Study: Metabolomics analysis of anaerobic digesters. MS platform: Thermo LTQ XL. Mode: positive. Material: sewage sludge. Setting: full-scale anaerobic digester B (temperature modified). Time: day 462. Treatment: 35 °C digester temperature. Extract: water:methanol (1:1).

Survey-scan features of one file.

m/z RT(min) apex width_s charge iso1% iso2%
332.331 6.15 8.7e4 8 1 27 -
356.388 6.15 7.8e4 7 1 29 -
176.139 6.15 1.8e4 23 - - -
362.326 6.15 9.0e3 24 - - -
322.055 6.16 3.0e4 32 - - -
165.109 6.16 2.6e4 9 - - -
81.988 6.16 1.2e4 6 - - -
455.349 6.16 9.5e3 9 - - -
60.063 6.16 9.2e3 24 - - -
74.096 6.18 5.0e4 58 - - -
113.071 6.18 1.1e4 26 - - -
245.096 6.18 8.3e3 10 - - -
60.044 6.19 2.9e5 9 - - -
166.106 6.19 2.2e4 15 - - -
302.269 6.19 1.7e4 11 - - -
340.357 6.19 1.2e4 9 - - -
487.177 6.19 1.1e4 15 - - -
363.141 6.19 9.2e3 16 - - -
302.146 6.19 8.5e3 15 - - -
112.050 6.21 1.0e5 5 - - -
406.202 6.21 6.8e4 51 1 30 -
287.116 6.21 3.8e4 33 - - -
112.895 6.21 2.5e4 24 - - -
303.309 6.21 1.2e4 9 - - -
101.071 6.22 3.0e5 17 1 2 -
247.209 6.24 1.1e4 7 - - -
381.152 6.24 1.1e4 17 - - -
302.305 6.25 5.0e4 10 - - -
400.357 6.25 1.1e4 14 - - -
468.389 6.25 9.8e3 14 - - -
526.430 6.25 9.7e3 28 - - -
81.044 6.25 9.1e3 51 - - -
394.353 6.25 8.1e3 22 - - -
419.277 6.27 8.8e3 45 - - -
274.284 6.30 5.0e4 5 - - -
288.289 6.30 1.1e4 16 - - -
274.257 6.32 5.1e4 12 1 18 -
279.159 6.32 1.1e4 29 - - -
274.253 6.33 4.2e4 9 - - -
274.300 6.33 2.6e4 12 2 28 -
274.306 6.33 2.2e4 12 - - -
212.118 6.33 1.3e4 6 - - -
391.354 6.33 1.1e4 16 - - -
274.288 6.35 7.5e4 10 1 14 -
275.269 6.35 2.7e4 11 - - -
277.282 6.35 9.0e3 29 - - -
274.281 6.36 1.6e5 22 1 22 -
274.259 6.36 6.4e4 11 1 14 -
274.302 6.36 2.6e4 18 2 28 -
274.244 6.36 2.5e4 22 - - -
274.299 6.36 2.0e4 8 2 36 -
300.289 6.39 1.8e5 12 1 19 -
358.343 6.39 5.1e4 13 1 24 -
275.331 6.39 1.1e4 21 - - -
573.556 6.39 1.1e4 8 - - -
523.302 6.39 8.6e3 5 - - -
284.098 6.40 1.3e5 30 1 12 -
274.295 6.42 4.3e4 11 - - -
520.332 6.42 2.9e4 26 - - -
274.285 6.43 8.2e4 14 - - -
274.224 6.43 1.8e4 13 - - -
274.222 6.43 1.4e4 13 - - -
274.325 6.43 1.3e4 12 - - -
368.425 6.45 1.1e5 12 1 24 -
275.285 6.45 2.7e4 6 - - -
274.235 6.45 1.7e4 26 - - -
275.145 6.45 1.2e4 11 - - -
273.223 6.45 8.0e3 20 - - -
101.071 6.46 3.9e5 4 1 2 -
274.261 6.46 6.3e4 16 - - -
286.273 6.46 3.9e4 15 - - -
274.339 6.46 2.7e4 16 - - -
274.378 6.46 8.7e3 7 - - -
60.044 6.48 3.0e5 14 - - -
318.279 6.48 2.2e4 7 - - -
340.394 6.48 1.7e4 9 - - -
274.247 6.48 1.4e4 13 - - -
342.373 6.48 9.2e3 16 - - -
330.311 6.49 3.0e4 13 1 26 -
306.080 6.49 1.4e4 21 - - -
231.251 6.49 1.1e4 24 - - -
479.276 6.49 9.6e3 33 - - -
256.258 6.49 9.3e3 16 - - -
521.335 6.49 9.2e3 19 - - -
274.209 6.51 2.6e4 17 - - -
165.113 6.51 2.1e4 11 - - -
272.258 6.52 9.7e4 14 1 15 29
274.297 6.52 2.8e4 21 - - -
274.308 6.52 2.0e4 19 - - -
438.379 6.52 1.2e4 17 - - -
310.347 6.54 2.3e4 10 - - -
298.347 6.54 1.2e4 6 - - -
274.267 6.55 1.1e5 12 - - -
354.336 6.55 1.1e4 5 - - -
334.295 6.55 1.0e4 22 - - -
476.328 6.55 8.5e3 4 - - -
319.282 6.55 8.5e3 12 - - -
60.044 6.57 3.4e5 7 - - -
258.243 6.57 2.1e5 10 1 18 -
312.362 6.57 2.4e4 12 - - -
